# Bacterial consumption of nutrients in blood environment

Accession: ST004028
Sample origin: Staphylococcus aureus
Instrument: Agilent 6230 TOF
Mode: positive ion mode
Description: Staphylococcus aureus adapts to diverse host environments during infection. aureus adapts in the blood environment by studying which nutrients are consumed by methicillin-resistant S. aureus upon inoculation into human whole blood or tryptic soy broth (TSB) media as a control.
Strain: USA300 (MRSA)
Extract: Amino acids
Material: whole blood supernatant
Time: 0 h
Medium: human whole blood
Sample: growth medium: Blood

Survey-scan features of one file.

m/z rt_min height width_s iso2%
931.402 1.93 3.0e5 7 14
455.216 1.95 8.2e5 4 -
477.197 1.95 1.9e5 4 7
909.419 1.95 1.0e5 8 16
657.272 1.95 6.6e4 15 -
693.271 1.95 6.2e4 8 20
457.217 1.95 5.2e4 4 -
484.259 1.97 5.7e4 207 -
496.272 2.01 4.2e5 5 6
518.252 2.01 1.2e5 5 -
599.398 2.01 7.7e4 9 -
353.113 2.03 1.5e5 5 -
397.202 2.03 1.4e5 7 -
409.177 2.03 9.0e4 6 -
353.213 2.03 8.6e4 5 -
393.217 2.03 8.5e4 8 -
177.114 2.03 7.6e4 4 -
135.066 2.03 6.8e4 4 -
537.535 2.03 5.9e4 22 -
419.183 2.03 5.3e4 4 -
103.058 2.05 1.1e5 4 -
368.236 2.06 5.2e4 7 -
266.199 2.11 1.7e5 6 -
273.087 2.13 3.1e6 7 1
159.029 2.13 1.0e5 5 -
295.069 2.13 8.0e4 6 -
217.100 2.13 5.4e4 4 -
269.094 2.16 6.5e4 9 -
141.102 2.18 3.0e5 7 -
100.076 2.20 2.8e6 8 -
158.120 2.20 4.8e5 7 -
199.146 2.20 1.7e5 6 -
160.134 2.20 8.7e4 99 -
146.116 2.20 6.0e4 98 -
394.151 2.21 3.0e5 9 -
843.422 2.21 1.2e5 18 -
328.143 2.21 1.1e5 6 -
553.301 2.21 5.1e4 10 -
157.027 2.23 2.9e5 11 -
212.106 2.23 2.3e5 5 -
98.984 2.23 2.1e5 12 -
258.112 2.23 1.3e5 7 -
249.042 2.23 5.2e4 8 -
496.282 2.25 2.2e5 8 7
393.225 2.25 1.1e5 7 -
348.146 2.25 7.7e4 6 -
518.262 2.25 5.5e4 8 -
397.213 2.26 9.5e4 9 -
533.250 2.28 8.6e4 8 9
273.088 2.31 2.7e6 8 -
159.032 2.31 1.1e5 11 -
197.105 2.31 9.0e4 18 -
137.046 2.33 4.0e6 18 -
178.074 2.33 5.6e5 18 -
195.090 2.33 4.8e5 18 -
210.137 2.33 1.6e5 10 -
266.201 2.33 1.6e5 9 -
183.089 2.33 9.2e4 19 -
179.089 2.33 7.7e4 18 -
295.070 2.33 7.6e4 6 -
261.134 2.35 5.8e4 8 -
262.064 2.38 1.2e5 6 6
153.067 2.43 1.0e5 8 -
79.021 2.45 9.5e4 8 -
251.040 2.46 3.5e5 9 10
376.055 2.46 1.1e5 9 16
501.069 2.46 8.7e4 9 23
626.083 2.46 6.1e4 8 29
184.066 2.48 1.3e5 12 -
212.106 2.51 1.7e5 9 3
258.112 2.53 5.6e4 12 -
75.044 2.56 1.0e5 103 -
112.999 2.56 9.0e4 32 -
171.043 2.56 8.4e4 33 -
133.093 2.56 7.4e4 91 -
129.102 2.58 8.3e4 109 -
365.112 2.58 7.8e4 10 -
102.088 2.60 3.4e5 83 -
282.282 2.60 9.8e4 98 -
143.118 2.60 8.2e4 106 -
60.045 2.61 1.1e7 95 -
118.086 2.61 5.1e6 93 -
59.056 2.61 4.5e6 178 -
117.093 2.61 2.5e6 106 -
119.099 2.61 7.4e5 80 -
88.075 2.61 2.3e5 102 -
338.345 2.61 1.9e5 102 -
84.080 2.61 1.9e5 102 -
158.155 2.61 8.8e4 87 -
148.098 2.61 7.6e4 93 -
89.063 2.61 6.5e4 99 -
147.104 2.61 5.7e4 106 -
482.308 2.65 5.2e4 11 -
339.348 2.66 4.9e4 103 -
153.067 2.68 1.2e5 8 -
79.021 2.70 1.1e5 9 -
216.101 2.73 5.1e4 37 -
378.196 2.75 1.1e5 155 -
773.079 2.75 6.3e4 12 34
126.022 2.76 4.7e5 14 5
251.040 2.76 3.8e5 11 10
167.050 2.76 1.9e5 14 5
376.055 2.76 1.1e5 11 15
501.069 2.76 1.1e5 10 20
626.083 2.76 6.6e4 10 25
365.110 2.90 1.5e5 10 -
144.049 2.90 9.6e4 13 -
134.082 2.93 5.3e4 91 -
101.071 2.98 1.8e6 101 -
123.056 2.98 3.7e5 14 -
120.102 2.98 2.2e5 93 -
164.084 2.98 6.3e4 14 -
502.296 3.00 8.4e4 12 -
482.318 3.00 8.2e4 6 -
185.131 3.03 1.2e5 10 -
258.221 3.05 1.5e5 10 -
314.288 3.05 6.8e4 9 -
106.086 3.06 1.2e5 108 -
480.312 3.06 1.1e5 12 -
525.271 3.06 8.3e4 15 -
547.252 3.08 9.9e4 15 7
478.296 3.15 1.7e5 12 -
454.297 3.18 7.7e4 11 -
258.221 3.38 1.6e5 11 -
185.132 3.38 1.2e5 10 -
207.113 3.38 6.6e4 12 -
314.288 3.38 5.4e4 10 -
267.081 3.50 9.8e4 12 -
245.099 3.50 8.7e4 11 -
318.190 3.50 5.7e4 12 -
384.157 3.60 6.7e4 154 -
105.089 3.61 2.6e5 90 -
124.086 3.65 8.0e4 112 -
188.203 3.70 5.4e4 145 -
394.356 3.70 4.9e4 185 -
443.339 3.71 5.1e4 136 -
383.151 3.73 2.9e5 163 -
399.309 3.73 5.5e4 126 -
194.120 3.78 5.7e4 138 -
130.159 3.81 2.9e6 144 -
162.079 3.85 1.6e5 198 -
179.095 3.85 6.0e4 156 -
171.187 3.86 1.6e5 145 -
173.080 3.86 8.6e4 86 -
267.081 3.90 1.5e5 12 -
245.099 3.90 8.7e4 12 -
77.078 3.90 6.9e4 142 -
131.162 3.93 2.9e5 145 -
57.020 3.95 6.0e4 182 -
367.242 3.96 2.2e5 160 -
847.552 3.98 6.9e4 13 15
527.162 4.00 8.9e4 13 -
81.031 4.15 8.1e5 92 -
163.085 4.15 4.1e5 92 -
76.076 4.16 1.6e6 131 -
105.042 4.18 2.4e6 91 -
64.016 4.18 1.3e6 93 -
115.123 4.20 3.7e5 120 -
74.096 4.23 5.8e6 119 -
122.058 4.23 2.1e6 94 -
139.074 4.23 4.7e5 92 -
146.070 4.23 2.9e5 92 -
180.101 4.23 1.9e5 94 -
806.568 4.23 1.5e5 47 -
807.572 4.28 6.9e4 51 -
475.329 4.30 1.8e5 11 7
453.347 4.30 6.9e4 11 -
808.583 4.31 9.0e4 39 -
782.571 4.40 5.5e5 33 -
635.343 4.41 5.8e4 31 14
527.163 4.43 6.5e4 13 -
267.082 4.43 5.7e4 10 -
657.324 4.45 3.9e5 30 -
804.552 4.45 1.6e5 32 -
756.555 4.46 6.7e4 30 -
784.584 4.50 2.3e5 35 -
475.328 4.58 1.8e5 10 -
453.346 4.58 7.2e4 11 -
516.247 4.70 6.7e4 29 11
796.532 4.70 5.2e4 38 -
780.553 4.71 4.2e5 35 -
268.108 4.71 1.4e5 12 -
102.125 4.78 8.4e4 87 -
152.063 4.83 5.1e4 20 -
537.398 4.86 9.7e4 33 -
174.041 4.86 6.2e4 12 -
79.989 4.88 1.1e5 119 -
97.006 4.88 6.6e4 106 -
134.117 4.90 1.2e5 172 -
426.361 4.93 5.8e4 12 -
449.249 4.98 5.1e4 18 -
188.125 5.06 5.3e4 10 -
205.100 5.08 1.5e6 11 -
758.572 5.08 9.7e5 52 -
246.127 5.08 2.5e5 11 -
263.143 5.08 1.5e5 19 -
353.125 5.08 1.3e5 26 22
188.073 5.08 1.2e5 8 -
328.143 5.08 1.0e5 12 -
243.056 5.08 7.2e4 11 -
